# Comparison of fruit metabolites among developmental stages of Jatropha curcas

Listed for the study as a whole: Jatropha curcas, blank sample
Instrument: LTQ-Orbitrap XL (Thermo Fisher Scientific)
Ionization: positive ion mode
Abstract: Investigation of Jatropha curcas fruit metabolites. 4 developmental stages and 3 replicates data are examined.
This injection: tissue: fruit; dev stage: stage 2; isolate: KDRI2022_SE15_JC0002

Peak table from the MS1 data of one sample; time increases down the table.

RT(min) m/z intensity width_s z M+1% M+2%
5.51 460.865 8.3e4 8 - - -
5.51 703.667 8.1e4 6 - - -
5.51 544.826 7.8e4 9 - - -
5.51 628.787 7.6e4 8 - - -
5.51 880.672 7.6e4 6 - - -
5.51 1046.597 7.6e4 6 - - -
5.51 1030.527 7.5e4 8 - - -
5.51 298.993 7.3e4 6 - - -
5.51 878.627 7.1e4 6 - - -
5.51 879.625 6.9e4 6 - - -
5.51 669.721 6.5e4 6 - - -
5.53 962.540 6.0e5 11 1 38 90
5.53 753.635 3.6e5 11 1 59 -
5.53 546.728 3.6e5 11 - - -
5.53 1046.501 3.0e5 11 1 45 101
5.53 837.596 3.0e5 8 1 67 -
5.53 921.558 2.5e5 8 1 77 -
5.53 752.636 2.4e5 9 - - -
5.53 630.689 2.2e5 11 - - -
5.53 1132.461 1.6e5 8 1 39 30
5.53 966.536 1.5e5 11 - - -
5.53 1005.520 1.5e5 9 1 79 34
5.53 669.673 1.5e5 9 1 61 -
5.53 290.853 1.4e5 9 - - -
5.53 318.938 1.4e5 6 - - -
5.53 920.559 1.3e5 8 - - -
5.53 126.921 1.3e5 14 - - -
5.53 1050.499 1.2e5 8 - - -
5.53 962.635 1.1e5 8 - - -
5.53 402.900 1.1e5 6 - - -
5.53 795.664 8.7e4 6 - - -
5.53 872.590 8.2e4 6 - - -
5.53 1216.423 7.9e4 8 - - -
5.53 290.840 7.9e4 11 - - -
5.53 122.919 7.7e4 11 - - -
5.53 711.702 7.1e4 6 - - -
5.53 964.634 7.1e4 6 - - -
5.56 294.844 3.7e5 11 - - -
5.56 342.106 2.9e5 13 1 11 -
5.56 798.612 2.6e5 9 - - -
5.56 462.767 2.4e5 11 - - -
5.56 380.062 2.1e5 13 - - -
5.56 836.597 2.1e5 8 - - -
5.56 418.018 2.0e5 9 - - -
5.56 210.882 1.5e5 14 - - -
5.56 378.805 1.4e5 11 - - -
5.56 707.859 1.4e5 8 - - -
5.56 881.576 1.4e5 9 - - -
5.56 501.980 1.1e5 11 - - -
5.56 168.930 1.0e5 14 - - -
5.56 791.820 9.6e4 8 - - -
5.56 668.674 9.4e4 9 - - -
5.56 1089.482 9.2e4 8 - - -
5.56 669.903 8.9e4 8 - - -
5.56 796.117 7.3e4 8 - - -
5.56 585.941 7.2e4 8 - - -
5.58 716.621 6.3e5 6 - - -
5.58 800.583 5.0e5 6 - - -
5.58 718.619 4.5e5 6 - - -
5.58 550.696 4.2e5 6 - - -
5.58 802.581 4.2e5 6 - - -
5.58 122.927 3.3e5 11 - - -
5.58 886.543 3.1e5 6 - - -
5.58 970.504 2.5e5 6 - - -
5.58 968.505 2.3e5 6 - - -
5.58 629.676 1.8e5 6 - - -
5.58 630.675 1.8e5 6 - - -
5.58 122.928 1.6e5 11 - - -
5.58 1052.465 1.6e5 6 - - -
5.58 1054.466 1.5e5 5 - - -
5.58 122.920 1.5e5 11 - - -
5.58 840.577 1.4e5 11 - - -
5.58 631.674 1.2e5 8 - - -
5.58 924.542 1.1e5 5 1 65 -
5.58 715.636 9.6e4 6 - - -
5.58 799.595 8.6e4 11 - - -
5.58 757.617 8.1e4 5 - - -
5.58 883.558 7.3e4 11 - - -
5.58 1008.501 6.9e4 11 - - -
5.61 298.812 7.0e5 7 - - -
5.61 382.773 6.8e5 7 - - -
5.61 466.734 5.0e5 7 - - -
5.64 189.160 5.2e5 9 - - -
5.64 123.594 4.8e5 9 - - -
5.64 246.181 4.2e5 7 - - -
5.64 208.048 3.6e5 7 - - -
5.64 145.097 1.2e5 10 - - -
5.64 478.039 1.0e5 7 - - -
5.64 174.899 7.0e4 9 - - -
5.67 1139.653 5.9e5 9 1 64 -
5.67 312.827 5.7e5 7 - - -
5.67 448.760 2.7e5 5 - - -
5.67 410.804 2.0e5 6 - - -
5.67 136.940 9.7e4 7 - - -
5.67 829.895 8.1e4 9 - - -
5.67 156.077 7.6e4 13 - - -
5.70 198.124 4.2e5 7 - - -
5.70 468.827 2.9e5 5 - - -
5.70 557.112 2.8e5 9 1 16 -
5.70 354.959 2.2e5 7 - - -
5.70 434.926 1.7e5 7 - - -
5.70 201.993 1.6e5 17 - - -
5.70 144.006 1.5e5 7 - - -
5.70 492.785 1.1e5 5 - - -
5.70 174.887 1.0e5 9 - - -
5.70 517.012 9.4e4 9 - - -
5.70 203.103 8.8e4 9 - - -
5.70 102.128 7.9e4 22 - - -
5.70 454.829 7.5e4 7 - - -
5.73 298.993 5.1e5 9 - - -
5.73 103.112 4.6e5 18 - - -
5.73 107.053 4.3e5 7 - - -
5.73 380.032 4.3e5 14 - - -
5.73 448.166 4.0e5 5 - - -
5.73 286.113 3.5e5 7 - - -
5.73 366.080 3.1e5 5 - - -
5.73 399.090 2.9e5 9 - - -
5.73 265.112 2.7e5 9 - - -
5.73 171.017 2.7e5 9 - - -
5.73 393.001 2.5e5 9 - - -
5.73 268.103 2.2e5 10 - - -
5.73 200.076 2.1e5 9 - - -
5.73 210.977 1.8e5 7 - - -
5.73 163.071 1.7e5 9 - - -
5.73 298.097 1.5e5 9 - - -
5.73 180.087 1.5e5 7 - - -
5.73 278.064 1.4e5 7 - - -
5.73 373.030 8.3e4 7 - - -
5.73 308.001 7.2e4 14 - - -
5.73 818.914 6.8e4 17 - - -
5.76 188.067 2.8e5 8 - - -
5.76 164.055 2.7e5 7 - - -
5.76 216.063 2.5e5 6 - - -
5.76 341.030 2.2e5 10 - - -
5.76 295.024 1.7e5 7 - - -
5.76 106.051 1.7e5 7 - - -
5.76 170.056 1.5e5 7 - - -
5.76 282.087 1.3e5 7 - - -
5.76 385.092 1.0e5 7 - - -
5.76 203.053 1.0e5 9 - - -
5.76 173.021 9.4e4 8 - - -
5.76 243.026 8.6e4 8 - - -
5.76 286.044 8.3e4 7 - - -
5.76 192.087 8.2e4 8 - - -
5.76 290.076 6.9e4 7 - - -
5.79 134.047 6.5e5 8 - - -
5.79 172.001 6.0e5 6 - - -
5.79 394.075 5.5e5 8 - - -
5.79 181.071 4.5e5 8 - - -
5.79 314.108 3.9e5 6 - - -
5.79 171.149 2.1e5 18 - - -
5.79 134.050 1.9e5 6 - - -
5.79 306.059 1.8e5 12 - - -
5.79 159.042 1.8e5 15 - - -
5.79 134.040 1.8e5 10 - - -
5.79 277.139 1.7e5 8 - - -
5.79 652.193 1.7e5 6 1 26 -
5.79 361.134 1.6e5 6 - - -
5.79 1101.697 1.6e5 15 - - -
5.79 135.042 1.4e5 10 - - -
5.79 259.129 1.3e5 8 - - -
5.79 321.104 1.3e5 6 - - -
5.79 307.933 1.3e5 8 - - -
5.79 198.097 1.1e5 8 - - -
5.79 305.134 1.1e5 6 - - -
5.79 323.977 1.1e5 8 - - -
5.79 134.037 1.1e5 6 - - -
5.79 475.087 9.9e4 6 - - -
5.79 134.052 9.6e4 8 - - -
5.79 811.920 9.2e4 14 - - -
5.79 486.994 9.2e4 6 - - -
5.79 232.022 8.7e4 8 - - -
5.79 116.036 7.0e4 6 - - -
5.81 267.082 5.5e5 6 - - -
5.81 140.011 3.0e5 15 - - -
5.81 252.144 2.5e5 10 - - -
5.81 241.128 2.3e5 8 - - -
5.81 234.109 1.2e5 8 - - -
5.81 560.182 1.1e5 8 - - -
5.81 247.058 1.0e5 19 - - -
5.81 380.095 9.3e4 10 - - -
5.81 156.042 9.2e4 8 - - -
5.81 381.036 8.8e4 15 - - -
5.81 428.062 7.7e4 8 1 41 -
5.84 148.074 5.4e5 8 - - -
5.84 280.114 1.4e5 11 - - -
5.84 258.145 1.0e5 8 - - -
5.84 800.268 9.0e4 8 - - -
5.84 134.051 7.5e4 10 - - -
5.84 516.919 7.3e4 6 - - -
5.84 285.014 6.5e4 14 - - -
5.87 101.071 2.0e5 10 - - -
5.87 147.070 1.8e5 11 - - -
5.87 134.048 1.7e5 10 - - -
5.87 167.022 1.7e5 8 - - -
5.87 331.102 1.6e5 6 - - -
5.87 320.965 1.5e5 8 - - -
5.87 407.106 1.0e5 6 - - -
5.87 147.084 1.0e5 11 - - -
5.87 418.942 9.7e4 8 - - -
5.87 221.077 7.3e4 6 - - -
5.87 393.127 7.0e4 6 - - -
5.89 102.055 7.1e5 6 - - -
5.89 147.080 5.7e5 6 - - -
5.89 113.000 4.9e5 8 - - -
5.89 490.140 3.4e5 11 1 17 -
5.89 503.172 2.9e5 8 1 19 -
5.89 147.082 2.8e5 9 - - -
5.89 147.072 2.4e5 8 - - -
5.89 404.140 1.4e5 8 - - -
5.89 147.067 1.3e5 10 - - -
5.89 291.130 1.2e5 10 - - -
5.89 172.072 1.2e5 11 - - -
5.89 147.087 9.2e4 8 - - -
5.89 309.129 8.8e4 6 - - -
5.89 147.066 8.3e4 9 - - -
5.89 665.225 8.0e4 6 - - -
5.92 147.073 6.1e5 11 - - -
5.92 395.059 5.5e5 8 1 10 -
5.92 489.193 3.4e5 8 - - -
5.92 147.081 2.9e5 8 - - -
5.92 147.071 2.6e5 6 - - -
5.92 309.058 1.7e5 8 - - -
5.92 290.064 1.6e5 6 - - -
5.92 130.047 1.6e5 6 - - -
5.92 253.092 1.2e5 9 - - -
5.92 147.065 9.2e4 14 - - -
5.94 460.166 5.8e5 6 - - -
5.94 250.140 3.1e5 6 - - -
5.94 206.102 2.7e5 6 - - -
5.94 462.182 1.8e5 9 - - -
5.94 162.076 1.4e5 9 - - -
5.94 142.027 1.4e5 6 - - -
5.94 374.129 1.2e5 9 - - -
5.94 297.202 1.2e5 6 - - -
5.94 638.214 7.7e4 8 - - -
5.94 411.054 7.4e4 6 - - -
5.97 284.134 3.1e5 9 - - -
5.97 207.134 2.6e5 6 - - -
5.97 105.104 1.8e5 8 - - -
5.97 105.068 1.3e5 8 - - -
5.97 300.129 1.1e5 11 - - -
5.97 608.240 1.0e5 6 - - -
6.00 490.177 4.6e5 18 - - -
6.00 116.071 2.3e5 8 - - -
6.00 235.021 1.4e5 14 - - -
6.00 148.064 1.1e5 10 - - -
6.02 218.114 8.4e4 10 - - -
6.05 180.087 3.2e5 6 - - -
6.05 104.109 2.9e5 14 - - -
6.05 275.135 7.4e4 8 - - -
6.07 176.103 3.2e5 10 - - -
6.07 275.053 3.1e5 10 - - -
6.07 133.050 2.7e5 13 - - -
6.07 293.063 2.1e5 10 - - -
6.07 115.039 1.9e5 18 - - -
6.07 564.213 1.1e5 10 - - -
6.07 520.224 1.0e5 11 - - -
6.07 148.063 9.3e4 8 - - -
6.07 341.108 7.3e4 10 - - -
6.07 163.063 6.9e4 10 - - -
6.10 361.134 4.6e5 10 1 12 -
6.10 241.128 4.0e5 13 1 13 -
6.10 183.086 3.6e5 13 - - -
6.10 179.055 3.1e5 11 - - -
6.10 109.028 2.3e5 16 - - -
6.10 144.066 2.3e5 25 - - -
6.10 193.071 2.0e5 18 - - -
6.10 475.087 9.6e4 21 - - -
6.10 118.061 9.6e4 8 - - -
6.10 579.213 8.8e4 8 - - -
6.10 165.076 8.5e4 8 - - -
6.10 157.050 6.8e4 19 - - -
6.10 372.620 6.7e4 22 - - -
6.13 434.187 6.3e5 13 1 18 -
6.13 181.071 3.0e5 18 - - -
6.13 166.053 2.7e5 8 - - -
6.13 219.170 2.5e5 8 - - -
6.13 223.081 2.5e5 13 - - -
6.13 385.170 1.5e5 16 1 19 -
6.13 244.095 9.2e4 10 - - -
6.13 103.039 7.9e4 19 - - -
6.13 759.277 7.1e4 11 - - -
6.13 240.108 7.0e4 11 - - -
6.16 307.102 3.6e5 10 1 14 -
6.16 363.069 3.1e5 8 - - -
6.16 281.123 2.5e5 11 - - -
6.16 266.123 2.4e5 11 - - -
6.16 325.123 1.8e5 13 - - -
6.16 160.061 1.7e5 11 - - -
6.16 325.102 1.6e5 13 - - -
6.16 179.129 1.4e5 16 - - -
6.16 380.108 1.4e5 19 2 27 -
6.16 167.034 1.3e5 11 - - -
6.16 113.023 1.2e5 14 - - -
6.16 355.124 1.2e5 13 - - -
6.16 205.071 7.9e4 16 - - -
6.16 325.094 7.6e4 10 - - -
6.16 205.107 6.7e4 14 - - -
6.18 342.140 6.1e5 10 1 12 -
6.18 487.166 5.7e5 16 1 17 -
6.18 271.081 5.7e5 10 1 13 -
6.18 505.176 4.4e5 14 - - -
6.18 221.066 4.3e5 13 1 8 35
6.18 649.219 4.2e5 11 1 27 -
6.18 259.081 4.1e5 10 1 12 -
6.18 185.045 4.0e5 11 - - -
6.18 253.071 2.8e5 8 1 10 -
6.18 239.076 2.3e5 13 - - -
6.18 175.108 1.7e5 8 - - -
6.18 248.124 1.7e5 14 - - -
6.18 705.186 1.5e5 11 1 36 -
6.18 885.249 1.4e5 11 1 27 -
6.18 525.122 1.3e5 6 - - -
6.18 544.136 1.2e5 10 - - -
6.18 684.256 1.1e5 13 - - -
6.18 247.081 1.1e5 10 - - -
6.18 155.034 1.0e5 10 - - -
6.18 504.192 9.2e4 6 - - -
6.18 249.072 8.2e4 11 - - -
6.18 423.090 7.5e4 11 - - -
6.18 175.060 6.9e4 18 - - -
6.18 193.050 6.5e4 7 - - -
6.21 667.230 5.3e5 9 1 24 -
6.21 203.053 4.4e5 16 - - -
6.21 540.612 1.9e5 24 3 72 -
6.21 310.113 1.2e5 13 - - -
6.21 276.119 9.6e4 9 - - -
6.21 159.113 8.9e4 8 - - -
6.21 162.113 8.0e4 9 - - -
6.21 176.078 8.0e4 9 - - -
6.21 388.094 6.6e4 22 - - -
6.24 685.240 5.6e5 11 1 24 5
6.24 204.082 4.4e5 6 - - -
6.24 282.087 3.7e5 13 - - -
6.24 159.076 2.4e5 9 - - -
6.24 221.113 2.3e5 9 - - -
6.24 441.100 2.2e5 21 - - -
6.24 204.094 1.7e5 9 - - -
6.24 372.119 1.4e5 24 - - -
6.24 204.077 1.3e5 6 - - -
6.24 204.100 7.7e4 9 - - -
6.24 461.134 6.8e4 6 - - -
6.24 204.102 6.5e4 9 - - -
6.26 117.055 4.5e5 14 - - -
6.26 235.092 4.4e5 8 - - -
6.26 427.095 3.4e5 8 - - -
6.26 214.051 2.8e5 8 - - -
6.26 277.032 2.7e5 13 - - -
6.26 143.082 2.6e5 9 - - -
6.26 192.087 2.3e5 8 - - -
6.26 565.156 2.1e5 9 1 18 -
6.26 256.103 2.0e5 13 - - -
6.26 363.113 1.9e5 11 2 39 -
6.26 205.084 1.8e5 11 - - -
6.26 249.037 1.5e5 14 - - -
6.26 298.062 1.5e5 13 - - -
6.26 577.209 1.5e5 9 1 27 -
6.26 158.081 1.2e5 14 - - -
6.26 134.084 1.1e5 8 - - -
6.26 265.139 9.6e4 8 - - -
6.26 818.915 9.4e4 17 - - -
6.26 379.088 9.3e4 11 - - -
6.26 629.133 8.3e4 11 - - -
6.26 414.046 7.3e4 8 - - -
6.26 443.098 7.2e4 9 - - -
6.26 305.146 6.5e4 16 - - -
6.29 547.145 3.7e5 17 1 24 -
6.29 204.092 3.6e5 11 - - -
6.29 290.076 3.2e5 13 2 28 -
6.29 177.062 2.7e5 9 - - -
6.29 177.087 1.9e5 18 - - -
6.29 242.043 1.5e5 6 - - -
6.29 192.055 1.1e5 12 - - -
6.29 608.203 1.1e5 9 - - -
6.29 200.044 9.9e4 9 - - -
6.29 384.150 9.2e4 17 - - -
6.29 123.065 9.1e4 11 - - -
6.29 263.087 7.9e4 6 - - -
6.29 448.166 7.1e4 30 - - -
6.31 332.145 5.4e5 8 - - -
6.31 371.102 2.1e5 9 2 24 -
6.31 295.024 1.7e5 11 - - -
6.31 351.069 1.6e5 9 - - -
6.31 727.209 1.4e5 9 - - -
6.31 262.103 1.1e5 8 - - -
6.31 637.141 1.1e5 16 - - -
6.31 1189.436 9.1e4 9 - - -
6.31 371.077 7.8e4 6 - - -
6.31 452.129 7.3e4 11 2 44 -
6.34 191.103 3.3e5 9 - - -
6.34 330.140 1.9e5 9 - - -
6.34 461.150 1.7e5 11 - - -
6.34 203.150 1.5e5 8 - - -
6.34 228.108 1.3e5 14 - - -
6.34 251.034 1.2e5 11 - - -
6.34 295.102 1.1e5 19 - - -
6.34 518.208 1.1e5 8 - - -
6.34 981.474 1.1e5 17 2 112 -
6.34 489.193 9.7e4 19 - - -
